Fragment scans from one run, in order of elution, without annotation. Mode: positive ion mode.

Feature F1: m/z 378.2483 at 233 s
{"m_z": [70.0725, 110.0762, 120.0866, 121.0886, 121.1071, 124.0811, 130.0703, 133.1037, 147.1222, 162.0590, 180.1064, 187.1513, 219.1534, 229.1620], "RelativeIntensity": [5, 6, 100, 11, 10, 5, 8, 6, 6, 9, 13, 9, 18, 8]}

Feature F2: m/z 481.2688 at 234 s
{"m_z": [85.0344, 120.0864, 126.0275, 144.1074, 149.1377, 167.1497, 173.1334, 180.1073, 231.1637, 269.1797, 302.1465, 355.2632, 356.2474, 357.2506], "RelativeIntensity": [37, 21, 56, 18, 19, 16, 21, 16, 36, 17, 21, 18, 100, 22]}

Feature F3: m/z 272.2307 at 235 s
{"m_z": [70.0732, 81.0756, 91.0606, 95.0920, 97.0705, 107.0928, 121.1051, 130.0695, 131.0890, 145.1063, 147.1225, 222.1891, 254.2162, 255.2171], "RelativeIntensity": [5, 7, 3, 6, 4, 3, 3, 3, 3, 3, 4, 27, 100, 13]}

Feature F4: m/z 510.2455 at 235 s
{"m_z": [86.1024, 110.0771, 120.0863, 180.1047, 188.0403, 215.1297, 229.1575, 260.0611, 273.1724, 331.2109, 357.2277, 358.2309, 376.1431, 434.1859], "RelativeIntensity": [19, 14, 36, 17, 20, 22, 19, 30, 41, 34, 100, 20, 23, 23]}

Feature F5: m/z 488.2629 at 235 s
{"m_z": [86.1029, 108.0175, 110.0777, 120.0866, 126.0274, 145.0660, 152.0431, 159.0980, 166.0573, 180.0379, 197.1335, 215.1452, 238.0790, 243.1381], "RelativeIntensity": [49, 25, 16, 27, 23, 15, 28, 18, 27, 28, 17, 26, 100, 16]}

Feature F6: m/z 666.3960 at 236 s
{"m_z": [86.1033, 120.0865, 147.1185, 173.1330, 183.1179, 201.1272, 221.1340, 233.1694, 249.1284, 261.1643, 312.1954, 330.1856, 343.1700, 571.3829], "RelativeIntensity": [20, 100, 16, 45, 32, 40, 40, 41, 25, 18, 15, 46, 22, 19]}

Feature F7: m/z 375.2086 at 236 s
{"m_z": [70.0721, 86.1035, 110.0766, 120.0862, 129.1071, 133.1062, 147.1235, 170.0650, 263.1436, 264.1454, 303.1821, 304.1845], "RelativeIntensity": [3, 6, 3, 27, 10, 2, 2, 4, 8, 2, 100, 15]}

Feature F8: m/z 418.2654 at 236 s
{"m_z": [86.1021, 107.0550, 127.0919, 137.0661, 143.1233, 144.0857, 159.0967, 187.0904, 220.1383, 237.1658, 250.1483, 258.1637, 259.1696, 301.1608], "RelativeIntensity": [21, 24, 53, 34, 22, 18, 100, 20, 26, 23, 31, 21, 22, 22]}

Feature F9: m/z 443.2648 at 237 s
{"m_z": [107.0546, 130.1281, 131.1304, 149.0652, 206.1222, 207.1252, 277.1960, 278.1796, 279.1820, 295.2053, 296.2091], "RelativeIntensity": [18, 23, 2, 4, 100, 14, 7, 22, 4, 35, 6]}

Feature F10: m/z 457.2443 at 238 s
{"m_z": [86.1024, 107.0548, 126.0968, 143.1229, 144.1074, 180.1063, 199.1844, 206.1222, 207.1257, 229.1587, 291.1739, 292.1581, 309.1839, 310.1878], "RelativeIntensity": [7, 22, 29, 16, 26, 6, 7, 100, 16, 29, 15, 20, 45, 11]}

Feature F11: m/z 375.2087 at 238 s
{"m_z": [70.0720, 84.0871, 86.1022, 103.0602, 110.0759, 120.0869, 121.0903, 129.1078, 245.1388, 263.1428, 303.1816, 304.1841], "RelativeIntensity": [3, 3, 2, 2, 4, 23, 2, 8, 2, 8, 100, 11]}

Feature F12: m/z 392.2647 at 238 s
{"m_z": [86.1026, 120.0864, 121.1056, 130.0681, 130.0903, 147.0861, 159.0954, 175.0800, 199.1851, 233.1707, 279.1746, 359.2735, 360.2561, 377.2849], "RelativeIntensity": [96, 100, 14, 12, 13, 15, 12, 12, 39, 14, 21, 18, 13, 36]}

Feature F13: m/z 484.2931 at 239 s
{"m_z": [107.0548, 110.0766, 114.0967, 156.0814, 171.1527, 180.1062, 206.1221, 207.1249, 277.1950, 318.2214, 319.2108, 336.2314, 337.2355, 438.3002], "RelativeIntensity": [8, 5, 4, 7, 7, 6, 100, 15, 17, 42, 14, 41, 9, 4]}

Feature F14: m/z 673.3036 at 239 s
{"m_z": [86.1040, 120.0862, 136.0807, 180.1059, 229.1593, 343.1685, 344.1760, 345.1784, 468.2500, 469.2588, 470.2638, 548.2061, 549.2115, 550.2141], "RelativeIntensity": [3, 3, 3, 3, 4, 40, 100, 21, 5, 29, 9, 33, 10, 3]}

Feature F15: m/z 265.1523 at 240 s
{"m_z": [105.0757, 107.0910, 119.0914, 123.0858, 141.0966, 145.0697, 147.0867, 151.0802, 159.1210, 165.0958, 167.1120, 168.1157, 201.1323, 219.1407], "RelativeIntensity": [13, 13, 11, 25, 12, 11, 13, 13, 11, 14, 100, 13, 16, 14]}

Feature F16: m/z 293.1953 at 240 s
{"m_z": [81.0776, 86.1016, 93.0757, 103.0596, 105.0760, 107.0550, 107.0931, 119.0908, 120.0860, 121.0875, 133.1050, 145.0349, 146.1238, 177.0588], "RelativeIntensity": [4, 11, 4, 12, 5, 4, 7, 6, 100, 6, 6, 6, 5, 4]}

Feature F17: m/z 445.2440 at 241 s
{"m_z": [72.0872, 86.1020, 120.0853, 137.0649, 138.0685, 140.0758, 179.0752, 206.1218, 250.1482, 251.1516, 253.1596, 267.1745, 268.1775, 295.2025], "RelativeIntensity": [9, 7, 8, 73, 6, 8, 13, 29, 100, 22, 10, 61, 9, 8]}

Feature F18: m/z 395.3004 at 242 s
{"m_z": [86.1032, 120.0863, 121.0894, 147.0853, 175.0816, 201.0949, 243.1792, 253.1634, 271.1743, 342.2463, 359.2726, 360.2610, 377.2836, 378.2843], "RelativeIntensity": [40, 100, 28, 21, 23, 23, 28, 25, 40, 55, 75, 23, 67, 21]}

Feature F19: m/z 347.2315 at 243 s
{"m_z": [105.0752, 107.0906, 131.0912, 145.1065, 147.1217, 157.1070, 159.1212, 203.1116, 228.0519, 273.1708, 274.1747, 311.2048, 329.2138, 345.1911], "RelativeIntensity": [6, 6, 7, 11, 8, 8, 14, 7, 19, 100, 14, 7, 8, 74]}

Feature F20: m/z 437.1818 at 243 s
{"m_z": [72.0877, 86.1025, 120.0864, 180.1070, 181.0554, 206.1224, 310.2416, 348.0856, 349.0761, 378.1007, 379.1034, 420.1463, 421.1453, 437.1760], "RelativeIntensity": [7, 11, 11, 10, 15, 12, 8, 9, 12, 100, 36, 40, 10, 12]}

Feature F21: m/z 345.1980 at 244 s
{"m_z": [130.0701, 228.0520, 273.1714, 274.1748, 309.0901], "RelativeIntensity": [3, 2, 100, 11, 2]}

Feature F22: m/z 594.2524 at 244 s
{"m_z": [126.0276, 208.0680, 227.1472, 253.1634, 317.2303, 335.2404, 336.2440, 352.1613, 353.2505, 460.2539, 461.2578, 478.2645, 479.2674, 480.2660], "RelativeIntensity": [18, 24, 14, 9, 12, 80, 23, 6, 21, 64, 20, 100, 30, 9]}

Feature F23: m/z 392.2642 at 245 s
{"m_z": [86.1030, 120.0859, 121.0903, 121.1043, 162.0602, 166.0910, 199.1857, 233.1688, 245.1898, 271.1761, 342.2461, 344.1122, 359.2720, 377.2866], "RelativeIntensity": [92, 100, 18, 19, 12, 13, 32, 30, 11, 16, 13, 22, 14, 23]}

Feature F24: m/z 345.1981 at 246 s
{"m_z": [273.1712, 274.1748], "RelativeIntensity": [100, 11]}

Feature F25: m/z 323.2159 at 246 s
{"m_z": [59.0568, 103.0809, 107.0901, 117.0971, 120.0869, 131.0757, 132.0804, 148.0785, 149.0841, 159.1217, 166.0900, 168.0972, 195.0898, 196.0928], "RelativeIntensity": [7, 24, 9, 7, 8, 100, 11, 10, 17, 9, 8, 7, 10, 10]}

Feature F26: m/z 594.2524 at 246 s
{"m_z": [126.0272, 208.0690, 227.1472, 253.1631, 317.2295, 335.2408, 336.2431, 352.1611, 353.2503, 460.2542, 461.2573, 478.2648, 479.2682, 480.2670], "RelativeIntensity": [18, 26, 16, 10, 11, 82, 21, 6, 21, 66, 19, 100, 33, 8]}

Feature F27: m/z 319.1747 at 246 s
{"m_z": [106.0704, 124.0815, 134.0650, 135.0719, 136.0792, 148.0810, 149.0858, 166.0914, 167.0945, 176.0758, 194.0860, 195.0893, 231.1535, 259.1478], "RelativeIntensity": [6, 6, 22, 11, 4, 100, 11, 66, 5, 14, 69, 6, 4, 5]}

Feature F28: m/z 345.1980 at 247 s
{"m_z": [273.1711, 274.1746], "RelativeIntensity": [100, 11]}

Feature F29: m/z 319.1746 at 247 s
{"m_z": [106.0709, 132.0855, 134.0647, 135.0740, 136.0802, 148.0808, 149.0857, 159.1221, 166.0911, 167.0947, 176.0752, 194.0858, 195.0890, 259.1467], "RelativeIntensity": [7, 4, 23, 9, 6, 100, 12, 6, 64, 4, 13, 66, 7, 5]}

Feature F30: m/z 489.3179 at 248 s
{"m_z": [86.1024, 87.1044, 116.0763, 120.0860, 121.0894, 199.1852, 229.1586, 230.1629, 233.1694, 234.1725, 261.1638, 262.1664, 263.1448, 487.3506], "RelativeIntensity": [30, 2, 25, 46, 4, 5, 18, 2, 100, 18, 46, 9, 2, 3]}

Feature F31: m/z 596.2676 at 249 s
{"m_z": [126.0272, 199.1525, 208.0684, 209.1370, 213.1681, 227.1476, 227.1839, 319.2457, 337.2561, 338.2597, 462.2699, 463.2732, 464.2709, 480.2807], "RelativeIntensity": [15, 5, 12, 6, 5, 12, 5, 13, 47, 12, 100, 32, 8, 8]}

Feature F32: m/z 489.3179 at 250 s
{"m_z": [70.0726, 86.1026, 116.0759, 120.0860, 121.0891, 180.1062, 199.1870, 229.1582, 230.1615, 233.1691, 234.1723, 261.1636, 262.1662, 368.1358], "RelativeIntensity": [3, 29, 23, 54, 4, 4, 3, 27, 3, 100, 18, 46, 8, 3]}

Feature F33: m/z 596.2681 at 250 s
{"m_z": [126.0273, 199.1526, 208.0683, 209.1373, 213.1680, 227.1475, 227.1839, 319.2455, 337.2560, 338.2592, 462.2697, 463.2728, 464.2711, 480.2800], "RelativeIntensity": [18, 6, 14, 6, 6, 14, 5, 16, 49, 14, 100, 31, 7, 8]}

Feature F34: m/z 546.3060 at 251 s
{"m_z": [108.0166, 126.0269, 152.0428, 166.0582, 178.0906, 180.0372, 198.0466, 229.1597, 238.0790, 239.0813, 240.0745, 291.1754, 296.1202, 319.1700], "RelativeIntensity": [16, 5, 16, 17, 10, 22, 2, 2, 100, 8, 4, 8, 3, 4]}

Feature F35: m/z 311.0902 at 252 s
{"m_z": [92.0556, 108.0501, 110.0658, 127.0553, 141.0587, 154.0663, 155.0738, 156.0164, 156.0820, 157.0847, 173.0634, 218.0267, 230.0843, 245.1079], "RelativeIntensity": [22, 38, 3, 4, 4, 11, 8, 40, 100, 5, 8, 8, 4, 11]}

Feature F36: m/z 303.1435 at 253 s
{"m_z": [86.1030, 124.0831, 132.0499, 145.1071, 146.0656, 147.0687, 147.1224, 174.0595, 180.1061, 215.0868, 229.1362, 243.0701, 257.1315, 285.1258], "RelativeIntensity": [5, 5, 5, 5, 100, 7, 6, 8, 19, 7, 15, 6, 29, 6]}

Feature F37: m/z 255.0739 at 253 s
{"m_z": [91.0603, 119.0551, 128.0670, 137.0287, 145.0330, 152.0676, 153.0739, 171.0881, 181.0699, 199.0797, 200.0839, 209.0646, 227.0743, 237.0597], "RelativeIntensity": [8, 9, 11, 57, 8, 8, 15, 10, 34, 100, 10, 13, 53, 29]}

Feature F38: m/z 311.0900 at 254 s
{"m_z": [92.0555, 108.0496, 110.0663, 127.0558, 141.0579, 154.0659, 155.0743, 156.0164, 156.0819, 157.0829, 173.0618, 218.0270, 230.0835, 245.1075], "RelativeIntensity": [23, 45, 3, 4, 5, 13, 10, 41, 100, 5, 8, 8, 5, 11]}

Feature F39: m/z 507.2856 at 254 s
{"m_z": [85.0344, 119.0909, 126.0271, 137.1012, 144.1072, 175.1528, 185.1373, 203.1480, 221.1584, 346.1703, 381.2777, 382.2615, 383.2657, 435.2595], "RelativeIntensity": [10, 9, 38, 11, 15, 11, 14, 23, 54, 11, 15, 100, 24, 13]}

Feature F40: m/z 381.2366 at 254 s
{"m_z": [91.0615, 105.0752, 119.0556, 119.0914, 147.0491, 147.1222, 148.1249, 175.1163, 176.1195, 193.1264, 235.1498, 301.1578, 345.2118, 363.2188], "RelativeIntensity": [11, 23, 11, 15, 92, 82, 12, 100, 19, 97, 10, 14, 38, 17]}

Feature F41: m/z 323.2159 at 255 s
{"m_z": [83.0920, 108.0860, 109.0900, 126.0968, 136.0810, 137.0839, 150.0966, 151.0991, 168.1074, 169.1111, 178.0911, 196.1014, 233.1682, 275.1814], "RelativeIntensity": [15, 69, 8, 32, 79, 9, 100, 7, 71, 9, 35, 30, 7, 7]}

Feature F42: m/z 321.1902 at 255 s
{"m_z": [83.0916, 108.0867, 126.0970, 136.0809, 148.0811, 150.0968, 151.1009, 166.0905, 168.1064, 169.1084, 178.0919, 194.0860, 196.1011, 233.1705], "RelativeIntensity": [20, 83, 38, 75, 17, 100, 9, 10, 70, 7, 38, 11, 24, 7]}

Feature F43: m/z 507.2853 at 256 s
{"m_z": [85.0347, 119.0910, 126.0273, 137.1010, 144.1070, 175.1529, 185.1381, 203.1475, 221.1571, 222.1618, 381.2778, 382.2630, 383.2657, 435.2584], "RelativeIntensity": [11, 9, 50, 8, 14, 13, 15, 21, 44, 9, 17, 100, 29, 22]}

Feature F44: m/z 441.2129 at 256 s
{"m_z": [117.0393, 145.0335, 146.0372, 149.0648, 177.0595, 178.0628, 248.1324, 265.1590], "RelativeIntensity": [4, 31, 4, 4, 100, 11, 3, 10]}

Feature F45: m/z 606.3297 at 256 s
{"m_z": [206.1223, 207.1259, 277.1948, 278.1974, 359.1640, 360.1685, 440.2578, 441.2538, 442.2690, 458.2675, 459.2735, 466.2352, 467.2416, 468.2502], "RelativeIntensity": [100, 11, 64, 13, 31, 8, 65, 26, 14, 56, 15, 21, 9, 10]}

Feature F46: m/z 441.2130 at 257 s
{"m_z": [117.0387, 145.0337, 146.0375, 149.0649, 177.0595, 178.0632, 248.1320, 265.1586], "RelativeIntensity": [4, 36, 3, 5, 100, 12, 2, 7]}

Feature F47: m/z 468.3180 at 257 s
{"m_z": [86.1023, 110.0764, 156.0820, 157.0862, 166.0909, 180.1073, 187.1497, 188.1516, 342.1586, 344.1722, 345.1823, 422.3049, 423.3037, 466.2940], "RelativeIntensity": [8, 64, 100, 5, 6, 10, 12, 10, 6, 10, 12, 17, 8, 11]}

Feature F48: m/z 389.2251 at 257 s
{"m_z": [105.0760, 107.0923, 119.0906, 121.1070, 130.0703, 133.1076, 135.1217, 145.1076, 147.1217, 285.1173, 317.1964, 318.2017, 331.2126, 344.1181], "RelativeIntensity": [10, 10, 7, 11, 9, 7, 7, 8, 6, 14, 100, 17, 30, 6]}

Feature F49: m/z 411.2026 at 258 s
{"m_z": [117.0391, 119.0546, 145.0336, 146.0374, 147.0492, 148.0529, 149.0642, 177.0594, 178.0625, 218.1229, 235.1483, 265.1588], "RelativeIntensity": [4, 4, 38, 4, 46, 4, 4, 100, 12, 4, 9, 6]}

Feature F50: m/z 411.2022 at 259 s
{"m_z": [117.0388, 119.0544, 145.0334, 146.0377, 147.0492, 148.0525, 149.0642, 177.0594, 178.0632, 218.1221, 235.1485, 248.1324, 265.1592], "RelativeIntensity": [7, 5, 41, 4, 51, 5, 5, 100, 13, 4, 9, 2, 6]}

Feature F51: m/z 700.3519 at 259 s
{"m_z": [180.1061, 301.1582, 303.1714, 378.1519, 408.1621, 450.1720, 451.1781, 452.1818, 573.2402, 574.2451, 575.2545, 576.2617, 577.2649, 698.3229], "RelativeIntensity": [6, 11, 6, 6, 12, 100, 97, 25, 18, 20, 53, 49, 16, 62]}

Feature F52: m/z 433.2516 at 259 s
{"m_z": [110.0785, 147.0493, 159.0970, 263.0841, 303.1828, 361.2229, 362.2251, 363.2304], "RelativeIntensity": [2, 2, 5, 2, 3, 100, 19, 2]}

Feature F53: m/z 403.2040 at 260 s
{"m_z": [86.1031, 105.0744, 120.0880, 133.1075, 149.1006, 151.1180, 165.0969, 273.1288, 273.1689, 331.1767, 332.1800, 345.1935, 346.1950, 357.1646], "RelativeIntensity": [3, 2, 3, 2, 2, 2, 2, 3, 13, 100, 15, 13, 3, 2]}

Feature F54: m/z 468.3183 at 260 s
{"m_z": [109.1068, 110.0771, 111.0800, 156.0820, 157.0846, 157.1389, 180.1068, 217.1366, 244.1708, 303.1734, 347.1632, 422.3040, 423.3060, 466.2926], "RelativeIntensity": [5, 64, 5, 100, 9, 4, 28, 4, 4, 3, 4, 14, 5, 5]}

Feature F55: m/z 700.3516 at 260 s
{"m_z": [301.1579, 303.1737, 408.1607, 450.1723, 451.1789, 452.1831, 453.1783, 573.2396, 574.2453, 575.2554, 576.2611, 577.2695, 578.2646, 698.3228], "RelativeIntensity": [15, 7, 7, 100, 83, 27, 5, 18, 15, 46, 39, 29, 8, 64]}

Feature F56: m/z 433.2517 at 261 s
{"m_z": [130.0699, 180.1072, 204.1067, 303.1846, 361.2232, 362.2265, 363.2281, 375.2343], "RelativeIntensity": [2, 3, 2, 2, 100, 20, 2, 3]}

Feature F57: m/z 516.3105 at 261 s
{"m_z": [126.0272, 147.1214, 159.1214, 161.1367, 173.1371, 199.1536, 208.0683, 319.2452, 337.2567, 338.2578, 355.2659, 462.2695, 463.2694, 480.2810], "RelativeIntensity": [100, 15, 22, 19, 12, 13, 13, 16, 51, 14, 26, 40, 13, 20]}

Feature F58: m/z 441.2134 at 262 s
{"m_z": [117.0390, 145.0337, 146.0371, 149.0648, 177.0596, 178.0629, 248.1321, 265.1591], "RelativeIntensity": [4, 34, 3, 4, 100, 12, 2, 8]}

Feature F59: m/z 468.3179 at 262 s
{"m_z": [86.1034, 110.0769, 111.0797, 120.0872, 149.1370, 156.0820, 157.0855, 180.1068, 303.1750, 347.1657, 422.3047, 423.3023, 424.3168, 466.2913], "RelativeIntensity": [3, 55, 4, 2, 2, 100, 8, 16, 4, 4, 12, 3, 2, 4]}

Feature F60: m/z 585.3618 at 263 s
{"m_z": [70.0723, 157.1026, 169.1390, 175.1243, 185.0964, 215.1073, 271.1801, 284.1650, 312.1588, 343.1682, 399.1905, 488.3220, 498.2587, 559.3585], "RelativeIntensity": [18, 100, 49, 28, 84, 27, 19, 19, 49, 56, 58, 19, 20, 53]}

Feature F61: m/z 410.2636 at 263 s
{"m_z": [85.0351, 100.0823, 123.0477, 145.0330, 147.0493, 149.0658, 177.0599, 178.0616, 249.1520, 265.1578, 353.2494, 392.3291, 393.2278, 408.2776], "RelativeIntensity": [14, 9, 17, 28, 48, 8, 100, 8, 13, 10, 8, 8, 9, 8]}

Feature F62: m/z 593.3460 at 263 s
{"m_z": [343.1689, 344.1758, 345.1796, 346.1824, 466.2361, 467.2431, 468.2518, 469.2582, 470.2632, 591.3200], "RelativeIntensity": [100, 98, 23, 3, 5, 5, 28, 21, 7, 11]}

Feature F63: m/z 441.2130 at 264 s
{"m_z": [117.0396, 145.0336, 146.0377, 149.0649, 177.0595, 178.0628, 248.1331, 265.1589], "RelativeIntensity": [4, 34, 3, 4, 100, 12, 3, 8]}

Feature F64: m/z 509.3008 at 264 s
{"m_z": [85.0346, 126.0272, 144.1075, 177.1680, 195.1799, 223.1755, 259.1939, 297.2111, 325.2057, 330.1768, 348.1872, 383.2942, 384.2782, 385.2806], "RelativeIntensity": [26, 49, 17, 10, 11, 7, 33, 16, 9, 20, 10, 18, 100, 32]}

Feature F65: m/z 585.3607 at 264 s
{"m_z": [137.0650, 157.1029, 169.1384, 175.1244, 185.0971, 229.1588, 244.1340, 312.1597, 315.0822, 343.1686, 344.1752, 399.1924, 466.2357, 559.3535], "RelativeIntensity": [4, 15, 7, 5, 12, 10, 5, 8, 4, 100, 10, 8, 8, 8]}

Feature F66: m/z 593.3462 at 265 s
{"m_z": [343.1689, 344.1760, 345.1794, 346.1822, 466.2362, 467.2428, 468.2520, 469.2582, 470.2627, 591.3198], "RelativeIntensity": [90, 100, 25, 3, 4, 4, 28, 23, 7, 12]}

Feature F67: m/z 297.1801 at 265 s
{"m_z": [110.0660, 124.0821, 125.0884, 126.0971, 136.0801, 164.0763, 211.1284, 212.1335, 225.1428, 269.1339, 270.1391, 271.1481, 283.1469, 285.1629], "RelativeIntensity": [22, 22, 20, 28, 25, 25, 51, 18, 28, 19, 21, 18, 21, 100]}

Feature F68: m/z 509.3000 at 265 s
{"m_z": [85.0356, 120.0862, 126.0274, 130.0923, 180.1076, 255.1722, 259.1946, 297.2091, 344.1725, 384.2769, 385.1418, 385.2816, 471.2875, 507.3184], "RelativeIntensity": [33, 16, 45, 16, 20, 29, 33, 20, 15, 100, 18, 22, 26, 33]}

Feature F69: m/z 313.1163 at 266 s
{"m_z": [84.0882, 105.0764, 107.0543, 110.0664, 131.0893, 133.1046, 145.0998, 149.0997, 156.0814, 211.0803, 212.0829, 225.0970, 253.0902, 254.0911], "RelativeIntensity": [7, 7, 17, 9, 7, 6, 7, 8, 6, 90, 18, 9, 100, 13]}

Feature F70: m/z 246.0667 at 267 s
{"m_z": [145.0687, 160.0809, 166.0696, 173.0877, 176.0576, 182.0639, 184.0800, 194.0647, 201.0409, 204.0526, 212.0752, 213.0806, 228.0520, 229.0560], "RelativeIntensity": [9, 11, 6, 10, 7, 16, 9, 6, 8, 15, 29, 12, 100, 11]}

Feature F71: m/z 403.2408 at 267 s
{"m_z": [216.1074, 228.0498, 246.1159, 331.2122, 332.2155, 333.2203, 401.2875], "RelativeIntensity": [2, 7, 2, 100, 15, 2, 2]}

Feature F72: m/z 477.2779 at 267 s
{"m_z": [110.0765, 120.0849, 121.1051, 146.0680, 147.1219, 156.0815, 166.0917, 180.1091, 187.1527, 227.1506, 317.1498, 405.2480, 406.2519, 475.2662], "RelativeIntensity": [17, 8, 7, 6, 11, 18, 7, 15, 8, 6, 7, 100, 17, 12]}

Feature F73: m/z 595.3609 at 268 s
{"m_z": [126.0967, 166.0913, 343.1685, 344.1756, 345.1824, 346.1857, 468.2515, 469.2579, 470.2672, 471.2706, 472.2734, 592.3223, 593.3352], "RelativeIntensity": [2, 2, 51, 100, 53, 10, 22, 18, 65, 19, 3, 3, 38]}

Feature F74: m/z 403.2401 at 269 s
{"m_z": [331.2125, 332.2159, 333.2175], "RelativeIntensity": [100, 17, 2]}

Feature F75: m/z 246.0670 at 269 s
{"m_z": [115.0593, 133.1057, 145.0705, 160.0806, 167.0775, 173.0884, 182.0648, 184.0780, 201.0452, 204.0513, 212.0739, 213.0820, 228.0515, 229.0550], "RelativeIntensity": [8, 10, 8, 9, 8, 12, 16, 10, 9, 10, 29, 13, 100, 15]}

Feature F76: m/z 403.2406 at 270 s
{"m_z": [331.2127, 332.2158, 333.2188], "RelativeIntensity": [100, 16, 2]}

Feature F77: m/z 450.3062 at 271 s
{"m_z": [110.0770, 124.0818, 133.0331, 134.0338, 137.0653, 147.1211, 156.0816, 320.0877, 404.2949, 405.2937, 406.3083, 447.2770, 448.2216, 450.2998], "RelativeIntensity": [37, 4, 4, 5, 10, 4, 32, 4, 31, 12, 7, 6, 5, 100]}

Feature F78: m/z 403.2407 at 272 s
{"m_z": [331.2127, 332.2163], "RelativeIntensity": [100, 16]}

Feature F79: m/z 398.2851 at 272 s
{"m_z": [85.0719, 103.0808, 104.0851, 117.0964, 119.0929, 131.0756, 132.0771, 135.0851, 175.1387, 331.1593, 331.2129, 379.2411, 381.3141, 396.2512], "RelativeIntensity": [3, 26, 3, 5, 2, 100, 6, 2, 2, 3, 80, 2, 3, 4]}

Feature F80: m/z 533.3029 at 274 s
{"m_z": [85.0350, 120.0859, 126.0271, 144.1074, 145.1055, 162.1173, 211.1531, 229.1621, 247.1736, 248.1780, 372.1870, 407.2930, 408.2786, 409.2805], "RelativeIntensity": [17, 7, 49, 19, 9, 8, 11, 15, 33, 9, 13, 23, 100, 27]}

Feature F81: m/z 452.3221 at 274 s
{"m_z": [95.0658, 110.0770, 112.0921, 137.0658, 156.0816, 157.0854, 159.1218, 228.0509, 271.2056, 404.2917, 406.3092, 407.3115, 408.3240, 450.3009], "RelativeIntensity": [11, 100, 8, 7, 88, 9, 5, 6, 4, 5, 59, 22, 10, 19]}

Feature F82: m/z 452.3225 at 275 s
{"m_z": [95.0662, 110.0770, 112.0922, 133.1060, 137.0673, 156.0820, 157.0861, 159.1212, 228.0523, 287.2040, 406.3086, 407.3087, 408.3227, 450.2983], "RelativeIntensity": [8, 100, 8, 6, 6, 83, 7, 6, 7, 7, 43, 14, 10, 16]}

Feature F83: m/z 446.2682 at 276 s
{"m_z": [95.0919, 107.0914, 110.0762, 124.0811, 134.0322, 140.1127, 156.0823, 223.1364, 253.1961, 287.1644, 317.1978, 375.2385, 376.2414, 446.2677], "RelativeIntensity": [3, 2, 2, 21, 4, 18, 3, 3, 10, 3, 3, 100, 15, 12]}

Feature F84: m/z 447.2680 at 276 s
{"m_z": [110.0768, 124.0805, 133.0364, 136.0662, 140.1113, 147.1205, 156.0809, 159.1219, 253.1943, 375.2380, 376.2423, 377.2442], "RelativeIntensity": [5, 18, 2, 2, 18, 2, 3, 2, 7, 100, 22, 3]}

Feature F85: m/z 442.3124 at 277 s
{"m_z": [84.0868, 103.0817, 124.0807, 131.0759, 137.0644, 140.1121, 145.0329, 177.0589, 228.0520, 253.1965, 256.0483, 260.0424, 375.2400, 423.2905], "RelativeIntensity": [20, 18, 41, 57, 25, 32, 19, 45, 41, 23, 17, 19, 100, 24]}

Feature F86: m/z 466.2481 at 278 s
{"m_z": [86.1028, 112.0809, 124.1171, 160.0849, 169.1388, 172.1207, 181.1386, 209.1324, 225.1644, 226.1675, 253.1586, 273.1669, 279.1757, 345.1485], "RelativeIntensity": [21, 14, 16, 17, 25, 8, 53, 13, 100, 15, 17, 20, 21, 9]}

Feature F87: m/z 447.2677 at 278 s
{"m_z": [110.0761, 124.0812, 134.0322, 140.1129, 156.0828, 231.0522, 253.1968, 271.2141, 309.0900, 375.2386, 376.2419, 377.2398, 389.2523, 445.2625], "RelativeIntensity": [4, 16, 9, 15, 5, 7, 8, 4, 5, 100, 21, 4, 6, 5]}

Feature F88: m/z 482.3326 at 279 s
{"m_z": [110.0768, 125.1012, 126.0283, 156.0819, 157.0856, 201.1677, 339.2704, 358.1538, 359.1632, 436.3203, 464.2860, 465.2906, 480.3033, 482.3257], "RelativeIntensity": [53, 5, 9, 100, 6, 6, 6, 6, 18, 5, 7, 6, 14, 36]}

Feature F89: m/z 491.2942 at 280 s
{"m_z": [120.0864, 136.0792, 149.1018, 159.1210, 209.1378, 227.1464, 245.1250, 284.2423, 333.2228, 361.2199, 419.2639, 420.2674, 421.2703, 489.3104], "RelativeIntensity": [2, 2, 5, 2, 5, 3, 2, 4, 2, 2, 100, 21, 4, 3]}

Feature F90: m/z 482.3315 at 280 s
{"m_z": [110.0770, 126.0269, 131.0758, 152.0735, 156.0817, 201.1682, 330.1604, 331.1695, 339.2691, 358.1562, 359.1629, 360.1665, 464.2876, 480.3047], "RelativeIntensity": [45, 12, 8, 9, 75, 9, 8, 24, 8, 28, 100, 20, 13, 10]}

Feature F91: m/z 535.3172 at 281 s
{"m_z": [85.0349, 121.1063, 126.0273, 135.1217, 144.1067, 147.1225, 231.1779, 249.1893, 250.1929, 351.2194, 374.2028, 409.3097, 410.2935, 411.2965], "RelativeIntensity": [13, 12, 41, 8, 16, 8, 9, 38, 8, 7, 8, 17, 100, 29]}

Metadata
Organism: Mus musculus
Acquired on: impact
Preparation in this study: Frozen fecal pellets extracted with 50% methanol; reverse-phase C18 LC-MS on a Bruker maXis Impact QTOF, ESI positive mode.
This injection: material: feces; method: LC-MS C18 positive ESI, maXis Impact; treatment: Trypanosoma cruzi infection (CL+Luc); extract: 50% methanol; latitude and longitude as deposited: 32.84 N, 117.26 W; time: day 24 post-infection; infection phase: post; health: Chagas disease (infected)
